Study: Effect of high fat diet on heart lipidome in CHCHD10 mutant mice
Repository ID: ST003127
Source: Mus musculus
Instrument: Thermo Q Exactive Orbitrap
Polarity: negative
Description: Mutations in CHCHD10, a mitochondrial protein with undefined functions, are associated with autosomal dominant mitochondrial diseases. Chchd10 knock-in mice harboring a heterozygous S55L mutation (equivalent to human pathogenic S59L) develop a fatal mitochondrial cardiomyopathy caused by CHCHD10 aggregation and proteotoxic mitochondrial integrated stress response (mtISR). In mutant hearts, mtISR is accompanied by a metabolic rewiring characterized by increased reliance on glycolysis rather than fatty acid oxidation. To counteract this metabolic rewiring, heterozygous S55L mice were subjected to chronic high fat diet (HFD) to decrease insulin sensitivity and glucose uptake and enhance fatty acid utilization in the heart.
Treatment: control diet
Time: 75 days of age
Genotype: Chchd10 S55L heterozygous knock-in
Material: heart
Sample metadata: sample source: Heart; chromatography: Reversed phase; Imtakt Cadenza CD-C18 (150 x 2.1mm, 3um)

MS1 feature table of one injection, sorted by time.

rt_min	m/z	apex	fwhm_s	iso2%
15.27	969.4925	5.7e4	12	-
15.27	1098.5093	5.3e4	6	-
15.29	910.5193	3.1e5	16	-
15.29	979.5239	1.7e5	20	-
15.29	974.4892	1.4e5	13	-
15.29	846.5274	7.7e4	6	-
15.29	1043.4823	6.0e4	7	-
15.31	784.5135	5.4e5	17	-
15.31	911.5359	4.7e5	17	-
15.31	766.5366	3.1e5	16	18
15.31	878.5304	2.8e5	16	-
15.31	858.5652	1.8e5	14	-
15.31	1013.4934	9.5e4	20	-
15.31	914.5425	7.8e4	13	-
15.31	1166.9907	6.8e4	19	-
15.31	206.5197	4.7e4	7	-
15.33	820.5124	4.6e5	15	-
15.33	978.5085	1.4e5	16	-
15.33	206.6422	1.3e5	13	-
15.33	965.5408	1.3e5	12	-
15.33	940.5341	1.2e5	30	-
15.33	206.8927	7.7e4	15	-
15.33	1017.4870	6.1e4	14	-
15.33	827.1824	5.3e4	8	-
15.35	1024.5050	1.4e5	19	-
15.35	973.5032	7.5e4	10	-
15.35	825.9308	6.3e4	9	-
15.35	297.2430	6.2e4	7	-
15.37	897.5542	4.7e5	16	-
15.37	819.5330	2.1e5	15	-
15.37	1031.5342	1.3e5	15	-
15.37	952.5094	8.9e4	14	-
15.37	221.1540	7.7e4	6	-
15.37	1085.4739	7.2e4	14	-
15.37	946.5191	7.0e4	15	-
15.37	971.4936	5.8e4	15	-
15.37	299.2585	5.0e4	13	-
15.37	1584.1077	4.5e4	5	-
15.39	963.5393	3.4e5	17	-
15.39	913.5405	2.1e5	19	-
15.39	828.4809	1.6e5	15	-
15.39	975.4928	1.1e5	13	49
15.39	967.6397	7.5e4	13	-
15.39	870.5853	7.4e4	23	-
15.39	880.5340	6.9e4	9	-
15.39	1042.4820	6.5e4	6	-
15.39	887.5200	6.3e4	8	-
15.39	774.5055	6.1e4	6	-
15.39	948.5207	5.8e4	8	-
15.41	812.5467	3.6e5	10	-
15.41	927.5203	2.2e5	16	-
15.41	790.5401	1.7e5	10	-
15.41	981.5265	7.3e4	22	-
15.41	972.4920	5.9e4	17	-
15.41	1092.4931	5.2e4	5	-
15.41	271.2274	4.6e4	7	-
15.41	825.9442	4.5e4	8	-
15.43	1527.0620	2.8e5	12	42
15.43	1047.5127	8.5e4	5	-
15.43	995.5071	6.2e4	9	-
15.43	225.0398	4.9e4	6	-
15.43	1041.4914	4.8e4	12	-
15.43	1081.4814	4.6e4	6	-
15.45	686.4765	2.5e5	13	-
15.45	836.5230	1.0e5	12	-
15.45	1595.0500	6.1e4	8	60
15.45	1575.0686	5.4e4	8	-
15.47	909.5501	2.9e5	12	-
15.47	926.5912	1.4e5	14	-
15.47	829.4635	8.2e4	11	-
15.47	689.4754	7.5e4	14	-
15.47	929.5284	6.8e4	20	-
15.47	886.4315	6.3e4	8	-
15.47	943.4468	5.6e4	12	-
15.47	1033.5364	4.6e4	14	-
15.47	742.5021	4.5e4	9	-
15.48	830.4806	3.4e5	10	13
15.48	843.4785	7.2e4	9	-
15.48	803.5533	6.0e4	14	-
15.48	1502.0512	5.8e4	5	-
15.48	944.5104	5.4e4	15	-
15.48	871.4454	5.3e4	13	-
15.48	1530.0730	5.0e4	8	-
15.48	814.5514	4.9e4	13	-
15.48	759.5657	4.8e4	13	-
15.50	881.4775	2.4e5	13	18
15.50	719.4643	2.1e5	14	20
15.50	875.4595	1.3e5	12	-
15.50	1492.0113	1.2e5	7	45
15.50	898.4642	8.1e4	8	-
15.50	844.4210	6.9e4	9	-
15.50	949.4648	6.4e4	9	-
15.50	808.5495	5.8e4	16	-
15.50	1151.6318	5.4e4	6	-
15.50	897.4522	4.5e4	8	-
15.52	792.5184	1.8e5	14	-
15.52	803.4614	1.3e5	14	26
15.52	232.9311	4.5e4	13	-
15.52	1008.5172	4.4e4	16	-
15.54	718.4817	5.5e5	12	-
